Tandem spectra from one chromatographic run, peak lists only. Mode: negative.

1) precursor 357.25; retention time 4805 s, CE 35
mz,intensity
285.23,47
297.26,30
311.21,64
313.20,66
315.39,35
323.23,83
339.27,999
341.21,122

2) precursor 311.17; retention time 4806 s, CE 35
mz,intensity
182.98,999
184.05,154
197.05,80
198.15,52
212.01,65
225.10,55
239.24,138
247.26,61
249.20,214
267.16,147
283.28,52
293.20,954
294.40,53
311.27,230

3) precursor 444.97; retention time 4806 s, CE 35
mz,intensity
381.15,999
399.15,48
401.24,43
426.40,60
427.19,42

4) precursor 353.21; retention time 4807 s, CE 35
mz,intensity
170.81,32
242.97,37
259.38,122
309.34,52
317.45,40
335.21,999
337.16,188

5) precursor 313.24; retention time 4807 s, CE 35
mz,intensity
185.03,88
197.20,70
209.26,57
239.32,38
240.96,41
251.27,187
253.02,100
254.75,35
267.33,92
269.21,354
293.22,53
295.22,999
296.21,45
297.37,95

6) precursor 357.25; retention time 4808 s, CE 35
mz,intensity
257.34,37
297.28,37
311.30,40
315.32,35
323.37,72
339.29,999
341.32,179

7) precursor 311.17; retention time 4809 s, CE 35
mz,intensity
182.97,999
184.00,215
197.03,89
197.90,74
225.13,71
239.16,77
247.22,127
249.31,103
265.30,139
266.73,80
267.42,175
269.41,59
283.10,81
293.15,866

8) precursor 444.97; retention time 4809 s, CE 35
mz,intensity
381.08,999
399.24,71
408.09,66
427.37,97

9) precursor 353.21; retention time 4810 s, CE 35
mz,intensity
241.18,32
259.24,144
267.11,31
307.41,30
308.44,31
309.21,57
317.15,54
334.67,55
335.31,999
337.38,112
338.25,30

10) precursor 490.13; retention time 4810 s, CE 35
mz,intensity
444.26,39
446.11,44
452.32,70
454.18,999
471.44,52

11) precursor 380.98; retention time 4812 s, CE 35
mz,intensity
118.81,633
137.03,259
168.96,819
231.04,450
284.98,156
313.31,149
319.24,241
321.15,177
337.26,599
343.51,477
344.26,147
362.27,466
363.23,999
381.05,487

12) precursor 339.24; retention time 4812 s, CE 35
mz,intensity
183.06,319
183.98,40
275.27,34
293.25,39
295.18,98
321.23,999
323.33,158

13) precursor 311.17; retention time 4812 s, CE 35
mz,intensity
182.98,891
184.02,307
185.15,47
197.07,113
198.17,58
227.10,54
239.19,54
247.29,74
249.23,139
251.25,58
267.27,224
283.33,43
293.33,999
311.28,184

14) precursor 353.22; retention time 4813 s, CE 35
mz,intensity
168.96,34
239.07,35
256.10,31
259.28,178
297.25,32
307.05,121
309.34,94
315.96,51
325.02,42
335.28,999
336.33,76
337.32,165
352.99,38

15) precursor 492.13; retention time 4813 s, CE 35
mz,intensity
445.42,89
446.44,38
454.20,452
455.17,112
456.26,999
473.44,36

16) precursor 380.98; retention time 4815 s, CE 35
mz,intensity
118.94,107
168.90,475
231.15,355
243.17,165
254.41,137
313.33,215
319.31,209
325.25,333
335.15,264
337.34,421
345.14,319
352.92,194
363.27,999
381.01,123

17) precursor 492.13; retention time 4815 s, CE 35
mz,intensity
454.28,560
455.39,218
456.23,999
473.55,48
475.41,33

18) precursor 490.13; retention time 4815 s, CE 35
mz,intensity
443.77,46
452.28,74
454.30,999
471.80,62

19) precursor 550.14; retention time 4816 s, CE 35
mz,intensity
201.83,351
219.85,804
315.35,72
420.27,52
454.23,681
459.70,67
485.69,105
504.05,201
505.88,251
512.44,118
514.23,999
524.74,113
531.75,461
532.44,202

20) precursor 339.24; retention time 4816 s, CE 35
mz,intensity
183.05,286
184.05,30
198.01,31
293.08,32
295.01,140
320.44,31
321.30,999
323.34,152

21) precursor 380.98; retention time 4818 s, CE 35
mz,intensity
118.86,937
168.90,905
231.04,999
313.38,270
324.29,293
335.24,385
336.20,709
337.48,600
341.52,418
343.01,284
345.20,515
353.23,457
362.84,933
363.44,622

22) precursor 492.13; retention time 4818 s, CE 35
mz,intensity
402.09,36
445.45,73
446.32,59
447.24,47
454.13,339
455.31,227
456.32,999
473.63,50
474.28,31

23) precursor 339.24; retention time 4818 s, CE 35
mz,intensity
170.10,42
182.96,288
184.02,47
243.86,45
293.35,40
295.19,70
311.37,32
321.31,999
323.15,120

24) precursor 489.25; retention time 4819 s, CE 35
mz,intensity
175.07,64
220.77,42
281.20,46
427.28,73
431.50,39
443.24,77
444.88,48
445.53,38
452.10,35
452.80,49
454.25,999
471.22,428
473.66,62
488.91,36

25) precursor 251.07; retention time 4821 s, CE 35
mz,intensity
88.93,71
96.95,67
113.01,53
160.87,97
183.10,78
205.10,59
207.20,190
208.22,108
209.12,80
214.94,131
222.19,105
223.16,127
233.08,227
251.18,999

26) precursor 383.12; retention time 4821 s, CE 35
mz,intensity
173.15,31
229.33,41
305.12,36
323.16,252
337.14,132
338.82,74
339.54,54
341.16,999
365.25,259
366.09,50
375.38,59

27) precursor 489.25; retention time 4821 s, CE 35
mz,intensity
210.12,37
248.90,31
299.44,47
417.23,103
427.27,38
443.32,176
445.12,74
446.03,38
454.19,999
469.20,71
471.03,101
472.28,37

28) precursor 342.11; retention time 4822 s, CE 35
mz,intensity
112.91,54
142.94,56
144.01,54
161.03,47
178.96,176
180.01,141
281.96,59
297.55,57
298.27,41
305.32,58
323.28,999
324.30,341
325.19,288
326.28,116

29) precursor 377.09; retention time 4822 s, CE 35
mz,intensity
160.98,45
179.07,32
215.05,65
235.05,42
291.14,37
297.26,61
305.22,46
331.19,53
333.39,57
334.35,80
341.22,999
357.31,118
358.15,162
359.18,194

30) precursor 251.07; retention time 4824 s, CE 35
mz,intensity
86.81,103
101.02,61
113.04,101
161.05,111
164.87,58
178.91,97
191.04,63
207.13,196
209.10,161
214.99,387
222.19,96
223.17,63
233.14,186
251.25,999

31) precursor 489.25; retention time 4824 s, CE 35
mz,intensity
185.15,47
311.65,43
313.33,82
315.42,44
417.98,50
443.30,123
445.13,107
446.30,46
451.30,110
452.52,57
453.73,167
454.36,999
471.03,294
473.33,97

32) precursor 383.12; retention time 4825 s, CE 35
mz,intensity
157.08,37
211.09,33
311.16,44
321.58,35
323.15,565
337.47,58
339.35,127
341.13,999
347.43,36
353.18,59
365.20,281

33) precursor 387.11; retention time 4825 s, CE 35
mz,intensity
160.96,57
327.13,40
340.28,37
341.13,999
343.11,31
351.26,53
368.29,32
369.01,136
371.38,48
372.86,55

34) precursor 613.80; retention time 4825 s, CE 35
mz,intensity
296.02,180
321.24,202
341.14,136
424.24,179
486.89,233
534.74,210
542.53,227
560.20,999
566.61,392
569.14,198
575.27,185
577.34,296
578.23,323
595.45,714

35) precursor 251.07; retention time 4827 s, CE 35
mz,intensity
79.70,130
101.01,169
179.09,369
191.04,128
195.21,166
197.11,158
207.04,881
209.15,748
221.13,133
223.26,663
231.14,141
233.17,837
236.05,109
251.10,999

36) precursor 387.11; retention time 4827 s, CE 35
mz,intensity
341.22,999
344.16,30
357.43,36
369.25,196
371.22,121

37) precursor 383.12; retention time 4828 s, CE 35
mz,intensity
127.06,33
201.20,32
297.38,57
309.19,55
321.48,35
323.09,429
325.23,89
337.23,80
339.15,124
341.24,999
365.25,102

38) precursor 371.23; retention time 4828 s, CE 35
mz,intensity
243.11,35
255.29,37
309.41,51
313.57,35
325.14,63
327.21,60
333.43,30
335.22,99
337.29,37
353.33,999
355.37,42

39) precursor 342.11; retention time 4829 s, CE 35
mz,intensity
118.72,51
144.10,40
179.06,98
179.96,113
245.57,37
257.01,45
279.36,46
296.07,36
297.30,86
298.27,89
305.06,55
323.31,999
324.35,463
325.40,93

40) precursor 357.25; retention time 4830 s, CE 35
mz,intensity
187.18,36
243.15,32
257.16,43
285.37,33
297.36,32
299.17,45
313.24,52
323.39,82
339.29,999
341.37,129

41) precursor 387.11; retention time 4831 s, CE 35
mz,intensity
311.54,37
341.13,999
343.23,62
351.05,44
368.30,33
369.23,171
371.49,42

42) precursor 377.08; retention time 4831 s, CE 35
mz,intensity
160.93,124
179.04,74
186.17,60
214.99,67
289.25,52
314.86,80
317.43,59
319.34,50
331.21,69
332.76,163
333.83,44
341.23,999
359.12,168
360.55,43

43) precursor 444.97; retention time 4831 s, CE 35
mz,intensity
377.07,37
380.99,999
399.02,34
426.37,32
427.36,75

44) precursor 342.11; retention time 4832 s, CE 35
mz,intensity
113.01,72
131.02,40
143.10,38
178.90,149
179.91,111
185.05,55
256.15,51
282.10,38
298.06,36
323.27,999
324.37,299
325.44,127
326.28,53
338.03,48

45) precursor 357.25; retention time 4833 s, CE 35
mz,intensity
285.18,52
311.09,54
313.20,39
323.11,75
339.34,999
341.23,113

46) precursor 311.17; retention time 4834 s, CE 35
mz,intensity
170.00,90
182.92,999
184.06,200
197.07,158
198.01,75
225.19,49
239.20,91
247.25,47
248.44,59
249.23,143
267.25,288
269.30,40
293.22,765
311.31,180

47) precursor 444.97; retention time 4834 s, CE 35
mz,intensity
246.83,31
338.36,36
372.93,72
381.04,999
388.78,61
391.26,35
399.17,45
408.30,76
426.49,46
427.35,103

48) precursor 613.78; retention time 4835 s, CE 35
mz,intensity
323.16,267
423.72,828
426.40,299
447.20,268
524.09,725
529.34,648
565.39,299
567.16,999
577.37,286
577.99,387
586.91,479
592.55,436
595.49,854
599.40,341

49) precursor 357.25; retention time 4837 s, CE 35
mz,intensity
243.17,44
285.33,39
310.92,43
313.16,41
323.27,119
339.28,999
341.39,106

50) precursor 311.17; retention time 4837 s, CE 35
mz,intensity
183.02,999
184.00,137
198.13,50
225.16,95
243.30,34
247.22,62
249.33,243
253.15,52
267.27,191
275.27,43
283.23,48
293.25,912
294.26,57
311.33,110

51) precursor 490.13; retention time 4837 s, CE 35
mz,intensity
174.99,37
443.27,36
444.50,34
452.22,35
454.20,999
455.43,35
472.19,62

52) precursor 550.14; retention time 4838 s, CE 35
mz,intensity
177.70,72
201.67,106
219.90,624
223.66,45
375.37,70
454.34,999
470.61,99
471.28,147
478.55,139
494.46,36
503.72,85
514.07,585
531.93,178
533.21,61

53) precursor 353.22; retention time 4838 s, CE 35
mz,intensity
259.28,179
293.16,39
307.16,80
309.00,85
309.65,31
317.03,35
335.34,999
337.37,174

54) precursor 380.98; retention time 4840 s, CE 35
mz,intensity
118.88,156
168.95,180
182.89,125
231.07,293
265.03,206
281.21,127
319.50,127
321.24,207
336.94,538
337.59,188
345.09,330
363.25,999
364.27,195
366.30,156

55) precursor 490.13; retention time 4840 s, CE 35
mz,intensity
445.80,61
446.49,30
453.58,180
454.36,999
455.09,81
471.98,51
472.67,42

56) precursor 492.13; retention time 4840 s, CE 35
mz,intensity
303.01,35
445.64,43
446.27,116
447.54,33
454.17,359
455.14,136
456.28,999
472.73,54
473.90,176

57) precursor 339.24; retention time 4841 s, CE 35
mz,intensity
183.03,243
184.09,61
197.15,32
271.44,39
275.41,30
279.24,46
293.21,50
295.31,70
320.67,39
321.32,999
323.29,165

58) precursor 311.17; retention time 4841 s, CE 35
mz,intensity
182.97,999
183.97,215
196.94,185
198.13,80
223.12,53
239.33,65
243.26,53
249.21,87
251.17,80
265.45,67
267.28,278
283.39,70
293.25,782
311.19,119

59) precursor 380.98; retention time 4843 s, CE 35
mz,intensity
119.07,185
163.97,159
230.92,484
287.23,300
293.16,475
305.31,152
319.26,234
320.20,191
335.14,333
337.33,766
342.89,331
345.24,339
362.27,399
363.07,999

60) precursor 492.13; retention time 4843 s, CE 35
mz,intensity
405.47,36
445.90,46
448.37,52
449.15,39
454.23,579
455.15,285
456.29,999
473.45,81

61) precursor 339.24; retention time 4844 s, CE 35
mz,intensity
183.00,410
184.00,63
239.09,61
275.41,32
279.39,30
293.26,32
295.29,93
321.28,999
323.33,271

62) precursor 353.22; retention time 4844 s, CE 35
mz,intensity
183.18,41
259.41,166
285.19,61
309.15,83
318.08,33
325.31,37
335.28,999
336.26,49
337.33,212

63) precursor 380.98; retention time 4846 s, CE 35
mz,intensity
119.07,138
169.03,416
231.14,525
271.16,138
287.30,136
297.01,272
319.34,309
321.13,178
335.05,212
335.99,374
337.17,288
343.37,171
362.14,201
363.17,999

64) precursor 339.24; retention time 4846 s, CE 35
mz,intensity
182.99,250
183.93,31
198.08,31
275.19,38
279.33,32
295.20,60
321.25,999
322.14,36
323.31,119

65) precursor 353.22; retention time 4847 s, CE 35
mz,intensity
239.24,45
241.28,51
259.26,246
266.90,35
273.85,59
291.25,63
293.02,55
298.89,36
307.16,74
309.22,67
317.22,99
334.53,34
335.37,999
337.13,235

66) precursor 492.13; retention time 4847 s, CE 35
mz,intensity
269.34,47
382.85,38
389.80,40
404.15,41
418.39,53
445.37,76
446.21,51
447.28,38
454.20,513
455.41,195
456.32,999
473.15,149
474.03,85
475.71,48

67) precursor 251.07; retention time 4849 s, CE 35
mz,intensity
110.98,83
135.86,162
149.09,69
155.08,128
160.87,285
183.22,100
197.44,75
207.23,490
209.17,379
214.83,464
221.15,226
223.16,407
233.11,683
251.06,999

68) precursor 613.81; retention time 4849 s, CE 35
mz,intensity
279.11,241
413.39,221
457.15,432
480.33,258
482.53,407
486.38,380
501.32,388
525.12,370
543.29,345
567.84,999
577.35,258
578.10,232
582.63,259
595.27,921

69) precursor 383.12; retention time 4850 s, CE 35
mz,intensity
265.25,30
302.99,42
311.52,62
321.22,44
323.27,464
335.08,60
337.16,62
338.12,34
339.15,165
341.10,999
347.25,38
365.21,251
382.90,55

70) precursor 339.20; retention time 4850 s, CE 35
mz,intensity
183.10,265
184.00,47
197.19,42
293.21,59
295.07,80
303.09,53
321.28,999
323.34,121

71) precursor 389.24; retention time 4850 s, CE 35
mz,intensity
171.04,156
187.22,66
205.17,116
227.16,101
320.90,68
331.09,71
341.37,86
344.98,145
353.12,231
370.50,73
371.46,999
372.39,131
373.35,235
374.47,83

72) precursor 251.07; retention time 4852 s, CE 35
mz,intensity
88.85,225
100.90,187
113.00,156
133.22,74
183.29,95
191.10,88
205.01,91
206.99,403
209.03,381
214.92,321
221.20,144
223.38,274
233.14,623
251.17,999

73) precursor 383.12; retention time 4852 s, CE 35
mz,intensity
303.44,42
323.23,307
325.44,81
337.25,146
338.25,31
341.18,999
347.07,77
365.39,63
367.09,38

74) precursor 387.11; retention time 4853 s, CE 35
mz,intensity
341.09,999
342.21,33
351.28,56
353.25,31
355.06,34
368.30,91
369.32,432
370.15,33

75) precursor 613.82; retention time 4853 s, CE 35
mz,intensity
431.18,439
433.54,472
468.88,668
472.16,935
505.69,757
518.25,618
554.94,509
567.15,597
569.24,733
570.00,999
577.96,680
580.48,560
595.22,445
595.92,479

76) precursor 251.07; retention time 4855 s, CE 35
mz,intensity
84.95,134
130.97,110
142.98,128
160.81,434
177.34,203
191.13,125
192.98,110
195.23,169
206.93,518
209.24,163
214.97,999
223.34,389
233.05,512
251.01,806

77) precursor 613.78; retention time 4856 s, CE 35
mz,intensity
310.38,999
387.38,728
412.85,732
441.51,442
540.27,655
545.13,663
560.69,640
571.65,497
578.11,459
583.51,493
585.17,435
590.75,813
591.44,474
595.52,569

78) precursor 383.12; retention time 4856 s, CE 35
mz,intensity
179.01,40
259.28,46
277.38,38
297.18,46
303.19,124
321.31,43
323.03,444
325.38,47
337.28,54
339.26,93
341.14,999
347.15,54
360.69,46
365.26,389

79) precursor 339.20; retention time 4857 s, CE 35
mz,intensity
183.06,314
183.96,45
197.09,36
213.28,39
275.45,36
293.16,30
295.13,98
309.34,45
321.24,999
323.21,201
339.23,40

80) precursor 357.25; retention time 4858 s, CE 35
mz,intensity
271.15,40
297.33,145
313.32,54
323.25,123
325.42,31
339.35,999
341.20,123

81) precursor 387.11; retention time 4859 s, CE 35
mz,intensity
255.16,55
274.11,42
286.23,33
325.46,34
341.24,999
343.14,77
350.49,37
351.37,55
359.44,30
368.71,46
369.39,172
371.38,70

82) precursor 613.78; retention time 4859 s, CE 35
mz,intensity
297.14,195
388.28,232
421.21,365
423.30,152
491.70,999
494.58,167
511.31,230
566.93,348
567.65,538
575.21,248
576.93,392
578.08,141
594.93,169
596.39,416

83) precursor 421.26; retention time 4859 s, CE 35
mz,intensity
274.01,164
325.46,307
333.28,146
339.37,669
341.27,163
353.31,241
357.46,477
361.03,161
375.06,489
376.62,306
383.48,330
385.34,185
386.25,174
403.44,999

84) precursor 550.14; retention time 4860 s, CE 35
mz,intensity
201.94,222
219.91,999
279.89,331
382.40,102
393.15,97
410.30,82
449.47,95
454.16,986
479.39,132
504.49,159
506.16,188
513.01,154
514.29,803
531.86,298

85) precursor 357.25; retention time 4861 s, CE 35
mz,intensity
285.29,60
297.32,150
313.37,48
321.25,30
323.32,88
339.27,999
341.46,126

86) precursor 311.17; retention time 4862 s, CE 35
mz,intensity
182.96,999
184.03,129
197.08,89
198.11,55
211.78,64
225.17,73
239.18,61
243.24,50
247.21,73
248.71,92
249.39,56
267.18,187
293.25,687
311.17,136

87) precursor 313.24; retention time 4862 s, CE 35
mz,intensity
185.06,128
197.15,138
239.11,58
251.42,191
253.30,221
255.20,83
267.22,706
268.04,48
269.27,244
277.26,177
293.24,81
294.40,87
295.32,999
297.25,194

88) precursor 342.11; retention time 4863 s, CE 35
mz,intensity
142.95,47
179.03,170
180.12,99
199.18,42
241.20,41
279.24,55
281.94,70
293.17,44
297.29,155
298.36,82
305.82,64
323.24,999
324.31,308
325.23,142

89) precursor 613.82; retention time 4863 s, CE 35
mz,intensity
278.85,432
341.09,675
369.37,668
515.16,588
522.96,446
551.86,629
567.06,977
568.10,380
568.94,675
570.53,999
577.62,758
581.57,998
586.24,543
595.53,438

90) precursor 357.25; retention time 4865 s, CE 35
mz,intensity
243.18,36
297.28,128
323.36,65
339.33,999
341.37,116

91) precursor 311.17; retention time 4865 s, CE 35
mz,intensity
182.96,999
184.01,179
197.06,162
239.25,52
247.43,40
249.25,59
253.35,41
267.26,180
283.45,41
293.18,679
294.09,31
295.02,31
311.31,113

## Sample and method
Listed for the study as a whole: food metagenome, blank sample
Instrument: LTQ-FT (Thermo Fisher Scientific)
Run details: food: Lactic acid bacteria beverages; organism: food metagenome
Study: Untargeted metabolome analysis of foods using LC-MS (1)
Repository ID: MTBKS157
